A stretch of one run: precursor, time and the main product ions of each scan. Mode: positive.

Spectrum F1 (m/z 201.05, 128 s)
productMz = [108.0461, 98.9771, 104.1089, 155.0838, 80.0511, 69.0352, 85.0302, 70.0666, 158.9987, 184.0790, 142.0884, 137.0730, 56.9664, 86.0979, 97.0303, 58.0666, 156.0826, 84.0464, 72.0825, 69.0715, 95.0619, 145.0367, 110.9772, 154.1001, 93.0593, 71.0145, 113.8755, 73.0301];
RelativeIntensity = [100.0, 45.0, 21.6, 16.6, 15.4, 14.8, 11.9, 10.0, 6.0, 5.8, 5.3, 5.0, 4.6, 4.6, 4.3, 4.3, 4.2, 4.1, 4.1, 4.1, 4.0, 4.0, 3.9, 3.8, 3.7, 3.6, 3.6, 3.4];

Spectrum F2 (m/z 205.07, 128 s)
productMz = [85.0301, 60.0822, 86.0333, 113.8791, 89.9786, 138.8983, 193.9935, 194.0144, 72.9707, 53.9806, 72.8821, 113.8718];
RelativeIntensity = [100.0, 14.5, 4.3, 3.6, 3.5, 3.1, 3.0, 2.8, 2.8, 2.8, 2.7, 2.6];

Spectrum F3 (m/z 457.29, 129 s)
productMz = [104.1087, 70.0667, 184.0660, 112.0524, 86.0980, 156.0441, 84.0460, 96.0461, 60.0822, 455.5103, 127.0343, 105.1118, 72.8813, 113.8773, 436.9018, 184.0914, 72.0823, 84.0824, 258.1135, 314.3795, 58.0667, 279.9309, 56.9987];
RelativeIntensity = [100.0, 17.7, 13.0, 10.8, 10.1, 8.7, 4.3, 4.1, 3.9, 3.1, 2.8, 2.8, 2.6, 2.5, 2.5, 2.4, 2.4, 2.3, 2.3, 2.1, 2.1, 2.1, 2.0];

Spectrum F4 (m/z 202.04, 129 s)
productMz = [108.0462, 104.1088, 100.0774, 86.0981, 70.0668, 98.9772, 114.0931, 142.0881, 143.1196, 84.0824, 80.0512, 155.0831, 72.0825, 116.0724, 56.9664, 85.0150, 143.0205, 58.0667, 132.1039, 175.0839, 101.0102, 69.0351, 85.0302, 184.0663, 111.0572, 83.0621, 84.0460, 73.0300];
RelativeIntensity = [100.0, 69.4, 66.6, 64.0, 47.3, 37.9, 31.8, 30.3, 23.5, 23.3, 21.2, 16.8, 16.5, 15.0, 14.9, 14.9, 14.3, 13.5, 12.9, 11.8, 11.3, 10.3, 10.2, 10.0, 9.4, 9.2, 9.0, 8.5];

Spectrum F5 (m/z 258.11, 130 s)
productMz = [104.1088, 125.0017, 258.1131, 86.0981, 60.0823, 105.1120, 184.0755, 89.9772, 113.8781];
RelativeIntensity = [100.0, 20.7, 17.7, 16.0, 10.4, 3.6, 3.2, 3.0, 2.4];

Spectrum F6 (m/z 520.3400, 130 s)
productMz = [104.1088, 70.0667, 184.0651, 98.9771, 206.0475, 221.0365, 368.0870, 84.0462, 86.0980, 161.0150, 60.0824, 338.0869, 455.5037, 317.7973, 113.8752, 446.2723, 72.0823, 125.0017, 175.9440, 80.9434, 71.0075];
RelativeIntensity = [100.0, 18.3, 16.9, 15.6, 8.8, 8.5, 8.0, 7.2, 6.7, 5.8, 5.8, 5.6, 5.6, 4.8, 4.4, 4.1, 4.1, 4.0, 3.6, 3.3, 3.3];

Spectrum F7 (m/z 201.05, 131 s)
productMz = [108.0462, 98.9771, 104.1088, 69.0351, 111.0573, 85.0301, 158.9986, 80.0511, 155.0833, 56.9664, 58.0667, 97.0298, 70.0668, 110.9770, 184.0635, 83.0621, 73.0301, 142.0884, 86.0982, 137.0731, 95.0622, 61.0300, 60.0823, 87.0457, 93.0591, 124.9929, 81.0462, 72.0823];
RelativeIntensity = [100.0, 80.1, 52.2, 28.1, 20.5, 19.2, 18.3, 18.1, 17.7, 17.5, 14.6, 14.1, 13.4, 13.4, 12.6, 10.2, 9.8, 9.6, 9.6, 8.3, 7.8, 7.4, 7.1, 7.1, 6.6, 6.6, 6.5, 6.4];

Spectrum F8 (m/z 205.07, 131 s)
productMz = [85.0301, 60.0825, 102.0392, 86.0334, 89.9760, 113.8762, 84.0824, 58.0666];
RelativeIntensity = [100.0, 14.9, 3.9, 2.9, 2.8, 2.5, 2.1, 2.1];

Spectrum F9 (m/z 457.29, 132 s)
productMz = [104.1087, 184.0661, 70.0667, 184.0934, 112.0524, 86.0983, 156.0440, 60.0823, 118.0879, 274.1061, 58.0667, 96.0464, 72.0823, 110.0730, 105.1124, 127.0347, 113.8789, 84.0827, 260.0839, 56.0509, 176.8058, 234.8964, 410.2068, 213.9657];
RelativeIntensity = [100.0, 25.5, 17.5, 13.5, 12.4, 11.5, 7.2, 7.2, 5.2, 4.9, 4.6, 4.6, 4.4, 4.1, 3.9, 3.8, 3.8, 3.8, 3.8, 3.3, 3.2, 3.0, 3.0, 3.0];

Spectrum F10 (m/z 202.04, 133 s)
productMz = [104.1087, 98.9771, 108.0462, 86.0981, 70.0668, 100.0773, 69.0351, 184.0639, 56.9663, 111.0572, 84.0824, 80.0511, 142.0883, 85.0302, 114.0933, 156.1043, 143.1201, 101.0102, 83.0620, 155.0839, 72.0823, 116.0725, 58.0666, 84.0462, 85.0153, 73.0300, 132.1042, 71.0620];
RelativeIntensity = [100.0, 63.0, 48.7, 38.4, 30.1, 26.9, 17.0, 16.7, 16.6, 13.7, 12.9, 12.2, 11.5, 11.1, 9.8, 9.8, 9.3, 9.0, 8.9, 8.9, 8.7, 8.4, 8.3, 7.9, 7.6, 7.4, 5.0, 4.9];

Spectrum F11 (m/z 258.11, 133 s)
productMz = [104.1088, 125.0015, 86.0981, 258.1127, 60.0823, 184.0760, 105.1120];
RelativeIntensity = [100.0, 21.3, 18.8, 11.2, 9.6, 9.3, 2.2];

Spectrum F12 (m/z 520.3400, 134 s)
productMz = [104.1086, 70.0668, 184.0663, 86.0982, 206.0491, 60.0822, 338.0935, 339.0738, 84.0461, 72.0822, 84.0826, 174.0993, 434.1682, 431.6730, 92.8838, 89.9758, 81.0176, 100.8885];
RelativeIntensity = [100.0, 28.3, 27.0, 20.7, 18.6, 6.2, 5.9, 5.7, 5.6, 5.6, 5.1, 5.1, 5.0, 4.8, 4.8, 4.6, 4.0, 3.6];

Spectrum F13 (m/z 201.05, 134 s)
productMz = [104.1087, 108.0461, 98.9770, 69.0351, 184.0650, 85.0300, 80.0510, 105.0715, 155.0834, 111.0566, 56.9663, 158.9984, 83.0621, 86.0982, 97.0303, 110.9771, 60.0822, 70.0667, 73.0300, 58.0666, 83.0508, 61.0299, 71.0508, 95.0619, 102.0932, 81.0351, 72.0825, 137.0726];
RelativeIntensity = [100.0, 88.9, 76.6, 49.5, 40.3, 24.7, 23.8, 21.1, 19.9, 18.6, 18.4, 18.3, 17.7, 17.2, 13.6, 13.6, 13.4, 13.3, 12.7, 12.6, 11.4, 10.3, 9.4, 6.0, 5.6, 5.5, 5.4, 5.0];

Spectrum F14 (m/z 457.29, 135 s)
productMz = [104.1088, 70.0667, 118.0880, 184.0921, 184.0657, 86.0982, 72.0824, 58.0667, 112.0523, 84.0460, 60.0825, 116.0727, 310.1177, 84.0824, 105.1122, 185.1012, 113.8780, 120.0827, 96.0463, 142.0893, 69.0479];
RelativeIntensity = [100.0, 43.0, 38.8, 36.8, 34.4, 26.7, 17.1, 10.0, 7.8, 7.7, 6.8, 5.4, 5.4, 5.4, 5.3, 5.2, 5.1, 5.0, 4.5, 4.0, 3.7];

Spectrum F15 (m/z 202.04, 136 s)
productMz = [104.1087, 98.9771, 108.0461, 70.0668, 86.0983, 184.0646, 156.1041, 100.0775, 69.0351, 155.0838, 85.0301, 60.0822, 71.0620, 138.0936, 114.0934, 56.9663, 72.0824, 83.0621, 109.0778, 111.0573, 184.0989, 80.0513, 143.1196, 116.0724, 57.0349, 58.0666, 112.9930, 124.9929];
RelativeIntensity = [100.0, 55.6, 37.6, 27.2, 26.7, 24.3, 24.1, 20.3, 19.7, 13.5, 12.6, 11.3, 10.8, 10.7, 9.8, 9.5, 9.1, 9.1, 8.8, 8.2, 7.5, 5.0, 4.8, 4.7, 4.6, 4.5, 4.4, 4.4];

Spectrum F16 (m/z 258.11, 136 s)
productMz = [104.1088, 125.0016, 86.0982, 258.1130, 60.0825, 184.0761, 98.9860];
RelativeIntensity = [100.0, 19.6, 18.5, 12.8, 10.4, 6.3, 2.1];

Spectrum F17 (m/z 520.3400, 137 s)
productMz = [104.1088, 70.0668, 184.0652, 84.0462, 86.0981, 84.0824, 116.0726, 72.0823, 130.0517, 206.0478, 236.1101, 148.0626, 118.0885, 60.0824, 105.1120, 127.0346, 120.0826, 105.0355, 73.0483, 324.0416, 417.3695, 455.5258, 102.0568, 261.8890, 125.0015, 296.9724, 80.9713, 69.0715];
RelativeIntensity = [100.0, 69.8, 39.2, 35.9, 28.6, 20.1, 15.7, 15.7, 9.1, 8.5, 8.3, 6.9, 6.9, 6.7, 6.7, 5.5, 5.4, 5.3, 5.0, 4.7, 4.7, 4.6, 4.4, 4.4, 4.2, 3.9, 3.9, 3.9];

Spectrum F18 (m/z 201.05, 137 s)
productMz = [104.1088, 108.0462, 184.0655, 98.9771, 69.0351, 155.0834, 85.0302, 109.0778, 86.0982, 70.0668, 111.0571, 56.9664, 80.0513, 83.0509, 60.0825, 158.9986, 184.0985, 72.0824, 81.0352, 73.0300, 110.9773, 156.1042, 88.0775, 57.0349, 83.0620, 97.0303, 105.0718, 121.0669];
RelativeIntensity = [100.0, 67.5, 67.4, 59.4, 50.5, 24.3, 24.0, 19.8, 17.1, 14.6, 14.1, 13.9, 12.8, 12.2, 11.4, 10.2, 9.9, 8.9, 8.3, 8.3, 8.2, 8.1, 8.0, 7.9, 7.6, 7.4, 7.3, 6.8];

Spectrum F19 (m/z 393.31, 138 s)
productMz = [104.1087, 70.0667, 86.0981, 120.0825, 216.0899, 184.0658, 191.0839, 84.0824, 72.0823, 240.0904, 136.0773, 84.0462, 300.1128, 347.2380, 207.1049, 136.9328, 127.0346, 130.0519, 60.0459, 233.1685, 69.0350, 288.1994, 60.0823, 363.2314, 116.0724, 175.0416, 148.0628, 83.0619];
RelativeIntensity = [100.0, 69.8, 62.6, 56.8, 51.0, 41.5, 32.2, 28.9, 25.9, 20.6, 20.2, 20.2, 17.5, 12.0, 11.8, 11.2, 10.5, 5.8, 5.6, 5.4, 5.4, 5.4, 5.3, 5.1, 4.9, 4.5, 4.1, 4.0];

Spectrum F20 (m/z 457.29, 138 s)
productMz = [104.1087, 70.0667, 86.0981, 184.0660, 184.0920, 72.0823, 118.0881, 84.0460, 112.0525, 84.0824, 58.0666, 60.0822, 96.0460, 116.0725, 185.0995, 127.0884, 127.0340, 130.0515, 120.0826, 403.3507, 81.1167, 228.0838, 310.1195, 142.0886, 126.0263, 295.9511, 136.0776, 71.0700];
RelativeIntensity = [100.0, 66.3, 48.6, 44.4, 31.7, 31.5, 16.4, 12.2, 12.1, 12.0, 7.0, 6.9, 6.4, 5.6, 5.6, 5.3, 5.2, 4.3, 4.1, 4.0, 3.9, 3.8, 3.7, 3.7, 3.7, 3.4, 3.2, 3.2];

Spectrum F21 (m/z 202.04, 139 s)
productMz = [104.1087, 98.9771, 108.0461, 184.0650, 70.0667, 86.0982, 56.9665, 69.0352, 100.0773, 121.0666, 80.0514, 85.0301, 84.0460, 156.1043, 93.0716, 71.0619, 79.0558, 84.0824, 155.0834, 109.0778, 60.0823, 114.0566, 101.0101, 125.0017, 184.0997, 111.0571, 72.0824, 142.0884];
RelativeIntensity = [100.0, 48.8, 39.7, 38.2, 20.1, 15.9, 14.5, 14.4, 13.4, 12.3, 11.1, 10.0, 9.7, 9.5, 8.7, 8.0, 7.8, 7.7, 7.6, 7.3, 7.2, 6.6, 6.6, 6.1, 6.1, 5.9, 3.9, 3.7];

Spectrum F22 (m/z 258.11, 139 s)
productMz = [104.1087, 258.1128, 125.0016, 86.0982, 60.0822, 184.0758, 105.1120];
RelativeIntensity = [100.0, 18.7, 13.3, 12.9, 6.2, 6.1, 2.3];

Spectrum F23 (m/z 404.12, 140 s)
productMz = [222.0221, 84.0823, 86.0981, 104.1090, 184.0666, 70.0667, 149.0471, 113.8788, 150.0456, 76.0138, 64.9498, 76.0818, 57.9483, 89.9788, 71.0288];
RelativeIntensity = [100.0, 15.6, 12.6, 7.8, 6.5, 5.1, 4.3, 3.8, 3.6, 3.5, 3.2, 2.9, 2.8, 2.7, 2.4];

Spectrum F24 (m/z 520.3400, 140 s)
productMz = [104.1088, 70.0668, 86.0981, 84.0462, 184.0644, 84.0823, 236.1097, 148.0625, 116.0727, 206.0486, 105.0353, 72.0824, 130.0521, 118.0881, 60.0822, 73.0484, 115.0885, 91.0558, 149.0460, 112.0524, 98.9774, 136.0782, 386.0855, 105.1124, 89.0613, 120.0827, 247.3067, 185.0999];
RelativeIntensity = [100.0, 91.6, 45.6, 40.4, 30.3, 22.6, 22.2, 21.1, 17.7, 17.1, 15.7, 15.2, 14.7, 13.5, 7.9, 7.0, 6.4, 5.3, 4.7, 4.5, 4.4, 4.1, 4.0, 3.8, 3.7, 3.6, 3.4, 3.3];

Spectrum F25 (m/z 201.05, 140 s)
productMz = [104.1089, 184.0658, 108.0463, 69.0352, 98.9772, 85.0302, 56.9665, 83.0508, 80.0512, 86.0980, 155.0839, 70.0668, 97.0301, 110.9771, 57.0349, 111.0570, 128.0726, 81.0349, 125.0014, 82.0668, 71.0507, 147.0674, 88.0777, 131.0033, 83.0622, 154.0890, 73.0301, 72.0825];
RelativeIntensity = [100.0, 66.3, 53.0, 48.1, 47.2, 15.3, 12.2, 10.5, 10.3, 9.9, 9.8, 8.3, 7.8, 7.5, 7.1, 6.9, 6.8, 6.8, 6.2, 3.9, 3.8, 3.8, 3.7, 3.6, 3.5, 3.4, 3.4, 3.4];

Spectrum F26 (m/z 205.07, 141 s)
productMz = [85.0301, 146.0619, 188.0732, 118.0668, 60.0824, 144.0831, 205.0716, 138.0572, 86.0984, 84.0465, 84.0819, 145.0519, 72.0226, 136.0637, 198.0738, 102.0565, 93.9318];
RelativeIntensity = [100.0, 56.7, 54.5, 30.8, 16.1, 9.8, 8.1, 6.9, 5.7, 4.7, 4.5, 4.4, 4.4, 4.4, 4.3, 4.1, 3.5];

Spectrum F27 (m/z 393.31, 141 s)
productMz = [104.1087, 216.0909, 191.0836, 70.0667, 120.0827, 86.0982, 184.0659, 300.1118, 240.0907, 84.0827, 72.0824, 84.0461, 347.2378, 60.0459, 363.2304, 86.0619, 136.9331, 98.9771, 136.0778, 225.0681, 69.0351, 148.0627, 210.9706, 105.1125, 160.0775, 127.0344, 230.1065, 60.0822];
RelativeIntensity = [100.0, 66.3, 42.6, 38.6, 37.4, 37.1, 36.5, 32.3, 22.8, 22.5, 17.1, 15.6, 12.7, 12.1, 11.8, 10.8, 7.0, 6.6, 5.8, 5.2, 5.0, 4.9, 4.8, 4.7, 4.6, 4.5, 4.3, 4.1];

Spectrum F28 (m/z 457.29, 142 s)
productMz = [104.1088, 86.0981, 70.0668, 184.0659, 72.0825, 184.0925, 58.0665, 162.0568, 60.0822, 105.1119, 84.0462, 118.0883, 304.7042, 112.0525, 368.9308, 373.2499, 185.1006, 84.0825, 224.2679, 319.0799, 120.0829, 72.8820, 124.0777, 260.1092, 183.1168, 98.9770, 130.0511, 73.9073];
RelativeIntensity = [100.0, 37.2, 36.2, 33.5, 26.0, 24.6, 14.0, 11.3, 6.5, 6.3, 5.7, 4.8, 4.5, 4.1, 3.9, 3.8, 3.7, 3.6, 3.6, 3.5, 3.5, 3.4, 3.3, 3.2, 3.1, 3.1, 2.5, 2.4];

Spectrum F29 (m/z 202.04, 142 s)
productMz = [104.1087, 184.0652, 98.9771, 108.0461, 69.0351, 86.0981, 70.0668, 56.9663, 121.0664, 100.0774, 80.0511, 110.9773, 105.1124, 57.0350, 84.0826, 156.1042, 114.0930, 71.0620, 131.0033, 184.1001, 124.9930, 161.0145, 73.0301, 112.9930, 60.0823, 114.0567, 85.0302, 58.0667];
RelativeIntensity = [100.0, 53.9, 52.5, 45.0, 20.5, 19.5, 18.6, 15.4, 13.5, 12.6, 10.1, 7.7, 7.4, 7.2, 7.0, 6.8, 6.8, 6.5, 4.1, 4.1, 3.8, 3.8, 3.7, 3.6, 3.6, 3.5, 3.5, 3.5];

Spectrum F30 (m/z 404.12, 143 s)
productMz = [222.0219, 149.0467, 151.0260, 361.2436, 360.2441, 150.0471, 104.1090, 362.2481, 113.8755, 70.0666, 102.0436, 254.0013, 84.0824, 85.0057];
RelativeIntensity = [100.0, 73.7, 38.3, 30.0, 18.5, 10.8, 8.8, 7.9, 7.7, 5.0, 5.0, 4.8, 4.7, 4.5];

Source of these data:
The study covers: Bacteria, Fungi
MS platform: Q Exactive Plus
Sample: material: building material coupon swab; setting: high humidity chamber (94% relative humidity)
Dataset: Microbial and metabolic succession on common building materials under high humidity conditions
